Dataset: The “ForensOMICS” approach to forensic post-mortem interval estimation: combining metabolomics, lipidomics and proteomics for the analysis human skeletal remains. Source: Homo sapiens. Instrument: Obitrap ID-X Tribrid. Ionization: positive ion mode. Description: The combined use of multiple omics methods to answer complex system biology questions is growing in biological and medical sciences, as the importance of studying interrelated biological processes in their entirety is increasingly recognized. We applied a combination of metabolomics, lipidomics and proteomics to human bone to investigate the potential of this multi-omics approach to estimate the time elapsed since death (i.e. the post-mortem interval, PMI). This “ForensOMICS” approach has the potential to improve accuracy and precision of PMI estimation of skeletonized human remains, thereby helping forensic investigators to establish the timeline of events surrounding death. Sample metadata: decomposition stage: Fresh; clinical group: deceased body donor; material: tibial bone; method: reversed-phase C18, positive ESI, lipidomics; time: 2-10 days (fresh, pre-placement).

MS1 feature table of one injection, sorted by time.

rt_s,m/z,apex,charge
125,572.434,1.1e6,1
125,620.436,8.9e5,1
125,790.551,7.8e5,-
125,898.608,7.5e5,1
125,529.341,7.4e5,1
125,466.410,7.3e5,-
125,577.743,6.5e5,-
125,545.337,6.5e5,1
125,540.332,6.3e5,1
125,528.409,5.8e5,1
125,664.462,5.2e5,1
125,1080.796,4.8e5,1
125,491.876,4.4e5,-
125,524.373,4.4e5,-
125,771.050,4.0e5,-
125,597.751,3.9e5,-
125,742.494,3.8e5,-
125,607.457,3.6e5,2
125,832.634,3.4e5,1
125,636.479,3.1e5,2
125,543.394,9.5e5,1
125,576.410,8.2e5,1
125,459.489,4.4e5,-
126,541.378,5.6e5,1
126,879.610,3.9e5,-
126,621.770,3.7e5,-
126,555.357,3.6e5,-
126,496.306,3.6e5,-
126,727.024,3.5e5,-
126,658.473,1.7e6,-
126,776.472,1.6e6,1
126,557.373,6.9e5,1
126,532.384,6.8e5,1
126,696.452,4.1e5,1
126,515.420,3.2e5,-
126,507.369,3.1e5,-
127,722.504,1.9e6,-
127,651.394,5.2e5,-
127,359.279,3.8e5,-
128,468.308,8.7e5,1
128,416.337,3.3e5,-
129,673.376,3.9e5,1
129,614.447,1.4e6,-
129,723.507,7.7e5,-
130,570.420,1.7e6,-
130,732.446,1.1e6,1
130,498.400,8.8e5,-
130,371.327,6.4e5,1
130,476.358,5.9e5,-
130,440.358,4.7e5,-
130,488.359,4.7e5,-
130,484.384,4.2e5,-
130,436.400,3.8e5,-
130,544.339,1.2e6,-
130,444.332,4.8e5,1
130,465.345,4.7e5,1
130,573.368,4.2e5,-
130,554.426,3.3e5,-
131,526.395,1.4e6,-
131,688.420,7.5e5,1
131,864.623,3.9e5,-
132,575.383,1.1e6,1
132,820.597,6.0e5,1
132,374.327,4.6e5,-
132,425.215,4.2e5,1
133,400.306,3.1e5,-
133,590.426,2.0e6,1
133,403.233,1.0e6,1
133,482.369,8.5e5,1
133,644.394,4.7e5,1
133,777.576,3.2e5,1
135,510.400,3.4e5,-
135,414.183,3.1e5,-
136,732.546,1.9e6,1
136,813.572,1.5e6,-
136,776.572,1.2e6,-
136,482.324,8.1e5,1
136,438.343,6.8e5,1
136,535.901,5.6e5,-
136,697.753,4.6e5,-
136,656.453,4.5e5,3
136,1052.764,3.9e5,-
136,384.311,3.8e5,-
136,694.436,3.8e5,1
136,728.587,3.6e5,-
136,922.665,3.5e5,-
136,466.374,3.5e5,-
136,369.125,3.3e5,-
136,542.321,3.2e5,-
137,502.374,1.5e6,1
138,627.436,5.2e5,-
138,641.777,3.2e5,3
139,909.621,5.1e5,2
139,486.379,4.7e5,-
139,422.348,3.3e5,-
140,458.348,1.1e6,1
140,598.085,8.6e5,-
140,509.189,6.3e5,-
140,858.099,6.1e5,-
140,612.426,5.9e5,3
